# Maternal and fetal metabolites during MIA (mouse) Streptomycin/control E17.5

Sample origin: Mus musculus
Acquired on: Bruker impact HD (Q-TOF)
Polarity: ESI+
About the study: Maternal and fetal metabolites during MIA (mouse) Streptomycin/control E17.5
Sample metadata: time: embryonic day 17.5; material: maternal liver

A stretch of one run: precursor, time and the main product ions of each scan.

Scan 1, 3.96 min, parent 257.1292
LOW (below 10%): 127.052; 240.194; 184.957; 239.151; 186.059; 235.089
MID (10-30%): 149.014; 167.025; 83.086; 86.094; 198.115; 131.072; 122.031; 166.075; 120.067; 152.968; 238.115; 220.094; 181.981; 229.093; 247.056
TOP (above 70% of base peak): 257.130

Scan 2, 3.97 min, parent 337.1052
LOW (below 10%): 246.103; 249.069; 249.167; 254.057; 214.125; 247.015; 175.120; 190.081; 191.046; 192.099; 225.137; 308.161
MID (10-30%): 335.166; 335.138; 331.150; 151.008; 296.213; 87.054; 212.122; 232.091; 310.096; 279.109; 320.103; 127.044; 215.134; 125.057; 149.012
TOP (above 70% of base peak): 337.106

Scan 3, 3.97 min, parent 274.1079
LOW (below 10%): 102.975; 211.256; 234.079; 124.069; 138.965; 218.031; 222.160; 227.034; 141.055; 237.052
MID (10-30%): 126.053; 211.085; 228.108; 103.052; 202.086; 170.072; 251.004; 245.106; 221.762
HIGH (30-70%): 131.052
TOP (above 70% of base peak): 274.106

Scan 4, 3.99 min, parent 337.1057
LOW (below 10%): 245.124; 90.078; 157.107; 162.019; 335.173; 121.088; 204.055; 221.127; 274.108; 309.135; 203.126; 216.085; 116.069; 195.011; 136.931; 219.061; 226.116; 169.099; 276.072; 326.129; 208.070; 127.040; 273.122; 289.121; 131.082; 216.883; 158.094
TOP (above 70% of base peak): 337.104

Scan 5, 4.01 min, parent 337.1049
LOW (below 10%): 170.996; 86.097; 262.109; 127.062; 187.043; 292.058; 130.106; 166.088; 196.023; 304.096; 311.088; 318.077; 235.084; 335.146; 141.047; 146.077; 151.010; 249.035
MID (10-30%): 335.177; 317.180; 194.083; 84.085; 204.085; 306.170; 259.016; 191.021; 222.114
TOP (above 70% of base peak): 337.105

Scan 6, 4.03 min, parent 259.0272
MID (10-30%): 99.983; 239.048; 167.020; 160.102; 184.934; 211.003; 202.992; 243.107; 172.026; 149.014; 249.092; 186.986; 219.025; 223.025; 236.945; 131.001; 229.052; 213.072; 119.083
HIGH (30-70%): 184.976; 240.102; 223.049; 189.056; 117.072; 201.115; 233.093; 166.980
TOP (above 70% of base peak): 85.029

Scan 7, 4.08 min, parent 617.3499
MID (10-30%): 614.686; 556.663; 136.076; 212.918; 227.092; 248.914; 216.117; 150.094; 324.101; 614.993; 276.167; 615.057; 611.339; 370.208; 507.248; 566.729; 578.292; 231.140; 243.938; 356.190; 373.221; 93.073
HIGH (30-70%): 540.005; 408.210; 245.940; 336.963; 129.099
TOP (above 70% of base peak): 617.359

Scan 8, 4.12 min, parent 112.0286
LOW (below 10%): 84.016; 90.015; 100.019; 99.021; 102.935
HIGH (30-70%): 93.020
TOP (above 70% of base peak): 112.028

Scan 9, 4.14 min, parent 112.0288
LOW (below 10%): 100.017; 99.022; 109.030
MID (10-30%): 93.021; 74.914
TOP (above 70% of base peak): 112.029

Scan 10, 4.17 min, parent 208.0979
LOW (below 10%): 109.050; 162.087
MID (10-30%): 115.034; 180.103; 184.995; 136.075; 179.066; 106.063; 131.015; 158.023; 192.105; 149.014; 175.013; 84.967; 143.997; 108.044
HIGH (30-70%): 134.058
TOP (above 70% of base peak): 208.101

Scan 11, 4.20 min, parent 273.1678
LOW (below 10%): 180.069; 208.137; 226.063; 149.015; 131.053; 150.024; 226.126; 249.133; 251.019; 209.069; 126.053; 257.140; 260.130; 215.083; 230.997; 237.038; 85.028; 148.058; 245.006; 156.032; 220.049; 202.086; 154.910; 246.114
MID (10-30%): 158.055; 162.093; 131.032
TOP (above 70% of base peak): 273.170

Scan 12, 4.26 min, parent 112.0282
LOW (below 10%): 102.016
MID (10-30%): 97.014; 84.013; 91.030; 93.019; 109.020
HIGH (30-70%): 99.021
TOP (above 70% of base peak): 112.029

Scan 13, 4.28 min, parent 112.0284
LOW (below 10%): 84.017; 106.031; 88.005
MID (10-30%): 99.022; 103.026
HIGH (30-70%): 93.020
TOP (above 70% of base peak): 112.028

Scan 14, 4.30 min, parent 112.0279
LOW (below 10%): 84.014; 94.023; 99.013; 90.943; 90.017; 106.015; 89.958
MID (10-30%): 81.008
HIGH (30-70%): 93.020
TOP (above 70% of base peak): 112.027

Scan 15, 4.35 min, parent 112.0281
LOW (below 10%): 75.008; 79.020; 87.986
MID (10-30%): 99.022; 90.015; 93.020
TOP (above 70% of base peak): 112.029

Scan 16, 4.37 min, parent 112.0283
LOW (below 10%): 90.013; 103.025; 93.085; 88.021; 98.008; 97.011; 100.937
MID (10-30%): 106.028; 99.021; 93.021; 97.029
TOP (above 70% of base peak): 112.028

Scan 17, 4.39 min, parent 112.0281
LOW (below 10%): 84.016; 97.027; 90.009; 83.954; 98.974; 100.882
MID (10-30%): 106.020
HIGH (30-70%): 93.020
TOP (above 70% of base peak): 112.029

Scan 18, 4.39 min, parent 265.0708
LOW (below 10%): 248.130; 207.987; 213.094; 218.084; 152.964; 141.128; 158.999; 198.970; 247.115
MID (10-30%): 97.107; 220.092; 153.055; 168.014; 163.051; 173.005; 149.015; 185.020
TOP (above 70% of base peak): 265.074

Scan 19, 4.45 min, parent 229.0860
LOW (below 10%): 186.954; 140.069; 182.150; 132.992; 163.030; 175.021; 193.074; 117.008; 175.038; 126.059; 159.016; 190.944; 117.069; 179.074; 188.972; 156.083; 134.995; 205.002; 174.124; 191.019
MID (10-30%): 229.089; 183.122
TOP (above 70% of base peak): 182.118

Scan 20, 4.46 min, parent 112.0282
LOW (below 10%): 84.017; 103.898
MID (10-30%): 99.020; 90.019
HIGH (30-70%): 93.020
TOP (above 70% of base peak): 112.028

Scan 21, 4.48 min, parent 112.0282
LOW (below 10%): 85.004; 106.026
MID (10-30%): 84.014; 99.016; 97.029
HIGH (30-70%): 93.021
TOP (above 70% of base peak): 112.027

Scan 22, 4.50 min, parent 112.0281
LOW (below 10%): 90.014; 100.989; 99.020; 103.024; 79.018; 75.009; 81.009; 97.029; 106.016
MID (10-30%): 93.020
TOP (above 70% of base peak): 112.029

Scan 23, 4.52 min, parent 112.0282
LOW (below 10%): 84.017; 99.021; 102.029; 97.011; 90.017
MID (10-30%): 93.021; 97.032
TOP (above 70% of base peak): 112.028

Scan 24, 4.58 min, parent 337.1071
LOW (below 10%): 278.155; 169.995; 126.096; 290.104; 302.181; 164.981; 211.125; 176.070; 247.050; 253.084; 292.093; 275.086; 283.144; 131.060; 271.103; 107.050; 179.003; 109.062; 222.007; 244.091; 320.108; 168.022; 121.068; 191.112; 257.057
MID (10-30%): 263.007; 149.012
TOP (above 70% of base peak): 337.103

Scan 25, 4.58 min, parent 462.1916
LOW (below 10%): 131.000; 142.041; 389.193; 445.705; 415.274; 109.100; 140.982; 143.039; 177.007; 379.121; 387.149; 223.110; 84.041; 282.915; 288.065; 230.121; 147.063; 201.124; 112.083; 129.064; 315.107; 381.995; 418.086
MID (10-30%): 177.032; 162.024; 333.135; 179.048
TOP (above 70% of base peak): 462.189

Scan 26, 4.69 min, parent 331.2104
LOW (below 10%): 293.178; 329.689; 184.082; 283.004; 180.107; 241.055; 242.013; 149.086; 197.072; 285.079; 154.946; 188.939; 293.066; 283.165; 225.109; 173.126; 241.131; 313.136; 94.067; 244.874; 249.101; 311.106; 131.085; 257.027
MID (10-30%): 329.194; 149.057; 223.084
TOP (above 70% of base peak): 331.210

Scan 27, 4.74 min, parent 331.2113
LOW (below 10%): 257.015; 118.050; 160.924; 159.091; 290.094; 259.108; 276.064; 283.114; 266.028; 303.185; 207.108; 303.070; 311.198; 182.018; 205.087; 230.093; 292.102; 206.029; 307.128; 296.125
MID (10-30%): 149.059; 329.201; 301.095; 184.087; 329.176; 258.088
TOP (above 70% of base peak): 331.208; 329.125

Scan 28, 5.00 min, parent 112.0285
LOW (below 10%): 84.015; 99.020; 88.003; 100.032; 75.010; 102.027; 106.017; 97.009
MID (10-30%): 103.025
HIGH (30-70%): 93.020
TOP (above 70% of base peak): 112.027

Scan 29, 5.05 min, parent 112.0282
LOW (below 10%): 97.008; 103.022; 108.938; 75.042
MID (10-30%): 99.022; 88.025; 109.037
HIGH (30-70%): 93.019
TOP (above 70% of base peak): 112.029

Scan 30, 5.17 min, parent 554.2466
LOW (below 10%): 537.235; 552.222; 300.279; 538.240; 499.751; 519.227; 300.789; 500.211; 501.231; 126.022; 462.269; 500.185; 344.169; 481.272; 480.271; 520.235; 392.156; 498.288; 534.228; 508.256; 499.243; 166.984; 426.345; 524.234; 216.188
MID (10-30%): 518.222
HIGH (30-70%): 536.238
TOP (above 70% of base peak): 554.247

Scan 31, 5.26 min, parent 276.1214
LOW (below 10%): 241.150; 107.047; 112.006
MID (10-30%): 201.161; 245.053; 220.075; 237.097; 210.041
TOP (above 70% of base peak): 276.118

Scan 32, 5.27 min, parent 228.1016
LOW (below 10%): 179.147; 212.166; 159.045; 204.992
MID (10-30%): 199.104; 175.036; 202.999; 186.951; 184.111; 200.090; 174.052; 186.094; 190.960; 209.155; 115.036; 154.943; 99.043
TOP (above 70% of base peak): 228.102

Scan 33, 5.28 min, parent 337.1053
LOW (below 10%): 156.100; 182.106; 286.113; 250.132; 273.222; 228.982; 116.105; 208.098; 249.016; 134.056; 192.951; 176.997; 272.772; 313.198; 244.899; 293.176; 153.967; 215.110; 319.190
MID (10-30%): 267.917; 167.025; 263.008
TOP (above 70% of base peak): 337.103

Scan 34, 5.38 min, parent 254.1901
MID (10-30%): 211.144; 224.949
HIGH (30-70%): 148.115; 204.098; 145.037; 208.141; 176.147; 195.019; 197.110; 165.071; 184.002; 225.156; 247.173; 192.108; 209.127
TOP (above 70% of base peak): 131.004; 179.071; 224.146

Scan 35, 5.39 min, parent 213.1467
LOW (below 10%): 83.085; 207.026; 207.937
MID (10-30%): 166.086; 143.992; 159.040
TOP (above 70% of base peak): 213.147

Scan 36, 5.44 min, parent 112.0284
LOW (below 10%): 97.012; 94.018; 104.855; 102.022; 98.975; 106.027
MID (10-30%): 99.021; 84.013; 75.009
HIGH (30-70%): 93.019
TOP (above 70% of base peak): 112.028

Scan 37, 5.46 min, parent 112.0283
LOW (below 10%): 102.028; 106.030; 88.025; 75.043; 90.018; 97.012; 75.009; 88.952; 92.899; 84.013; 92.981
MID (10-30%): 99.021
HIGH (30-70%): 93.021
TOP (above 70% of base peak): 112.028

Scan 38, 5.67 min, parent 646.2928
LOW (below 10%): 536.237; 518.224; 573.263; 500.216; 646.294; 501.221; 537.240; 554.755; 557.246; 519.245; 312.145; 338.032; 563.259; 323.107; 558.247; 359.175; 558.586; 394.239; 554.139; 315.391; 555.148; 574.269; 644.008; 556.740
MID (10-30%): 572.255; 556.243
HIGH (30-70%): 555.251
TOP (above 70% of base peak): 554.245

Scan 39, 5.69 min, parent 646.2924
LOW (below 10%): 536.239; 518.224; 556.245; 554.173; 646.294; 501.218; 519.229; 557.244; 538.239; 554.730; 558.241; 563.253; 278.117; 573.264; 239.007; 537.231; 552.721; 644.024; 627.194; 116.949; 554.056; 253.741; 547.834; 554.431
MID (10-30%): 555.245; 500.217; 572.258
TOP (above 70% of base peak): 554.246

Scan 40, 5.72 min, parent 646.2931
LOW (below 10%): 556.252; 572.255; 500.212; 518.222; 501.225; 519.228; 626.316; 537.241; 563.261; 159.094; 163.968; 554.774; 522.253; 502.224; 557.242; 558.226; 559.238; 538.230; 646.285; 552.215; 642.470; 558.168; 185.090; 264.020; 556.756
MID (10-30%): 555.248; 536.232
TOP (above 70% of base peak): 554.246

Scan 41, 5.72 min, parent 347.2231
LOW (below 10%): 176.115; 231.141; 312.222; 259.173; 198.143; 327.126; 158.102; 160.126; 294.195; 87.044; 161.131; 205.117; 230.154; 280.080; 135.083; 163.111; 179.102; 159.078
MID (10-30%): 329.214; 133.099; 149.092; 121.066; 171.117; 209.125; 145.100; 311.213; 195.110
TOP (above 70% of base peak): 347.226

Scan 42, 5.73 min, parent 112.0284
LOW (below 10%): 93.019; 99.006; 97.028; 94.027; 97.009
TOP (above 70% of base peak): 112.029

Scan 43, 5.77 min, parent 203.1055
LOW (below 10%): 184.947; 117.056; 136.120; 121.032; 135.117; 101.083; 180.022
MID (10-30%): 181.000; 165.070; 131.001
TOP (above 70% of base peak): 203.105

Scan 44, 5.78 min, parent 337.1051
LOW (below 10%): 116.963; 297.027; 335.129; 244.988; 112.030; 120.077; 267.994; 89.058; 133.100; 244.095; 273.064; 335.156; 215.096; 320.984; 297.121; 123.042; 203.064; 321.187; 201.123; 335.205
MID (10-30%): 263.004
TOP (above 70% of base peak): 337.103

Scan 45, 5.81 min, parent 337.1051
LOW (below 10%): 335.183; 281.230; 269.048; 230.019; 169.018; 123.052; 227.060; 293.138; 247.087; 238.136; 200.065; 215.965; 217.044; 159.109; 191.022; 335.214; 152.105; 320.962; 197.116; 300.147; 319.190; 186.995; 247.050; 255.173; 289.022; 179.068; 244.999
TOP (above 70% of base peak): 337.106

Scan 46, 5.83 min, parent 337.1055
LOW (below 10%): 189.027; 333.721; 155.010; 248.999; 187.039; 301.221; 219.982; 247.054; 148.116; 178.093; 243.212; 244.956; 266.122; 225.103; 281.028; 264.011; 299.196; 155.088; 269.111; 335.151; 101.060; 152.010; 163.025; 246.984; 151.002
MID (10-30%): 149.014; 115.040
TOP (above 70% of base peak): 337.102

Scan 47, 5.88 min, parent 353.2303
LOW (below 10%): 351.189; 120.962; 351.218; 207.015; 312.952; 261.023; 111.044; 253.072; 130.982; 129.068; 130.998; 189.039; 180.146; 203.107; 183.143; 215.018; 229.197; 259.028; 233.103; 263.043; 267.062; 149.012; 284.896; 191.020; 225.022; 336.220; 184.986
TOP (above 70% of base peak): 353.231

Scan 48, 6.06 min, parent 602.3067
HIGH (30-70%): 162.022; 187.055; 473.263; 527.273; 133.103; 246.117; 370.227; 293.214; 600.293; 361.027; 555.749; 351.106; 205.069; 397.176; 149.012; 227.004; 290.091; 397.993; 443.111; 529.306; 583.318; 352.087; 527.501; 129.067
TOP (above 70% of base peak): 277.212; 233.064; 179.047; 189.112

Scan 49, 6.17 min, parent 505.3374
LOW (below 10%): 502.199; 262.037; 447.295; 435.235; 147.121; 119.095; 440.868; 473.467; 420.048; 458.113; 464.296; 467.310; 485.354; 453.175; 310.228; 403.036; 456.459; 468.985; 128.017; 210.060; 359.366; 187.158; 292.963; 357.971; 364.990; 382.453
MID (10-30%): 466.287
TOP (above 70% of base peak): 505.334

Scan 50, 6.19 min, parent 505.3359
LOW (below 10%): 355.215; 434.495; 261.083; 414.096; 153.063; 466.298; 250.096; 135.083; 413.793; 355.263; 415.168; 439.322; 137.123; 257.016; 184.072; 431.157; 448.796; 201.164; 409.139; 448.018; 186.145; 394.131; 483.195; 225.049; 357.248; 200.154; 359.960
TOP (above 70% of base peak): 505.336

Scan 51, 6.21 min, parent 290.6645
MID (10-30%): 177.129; 159.117; 214.117; 281.147; 233.143; 239.135; 167.022; 113.966; 183.092; 131.003; 274.150; 272.147; 273.188; 289.082; 153.049; 252.143; 215.119; 83.087; 147.052; 119.090; 261.106; 133.094; 196.096; 197.110; 224.131; 214.986
HIGH (30-70%): 261.138
TOP (above 70% of base peak): 279.155
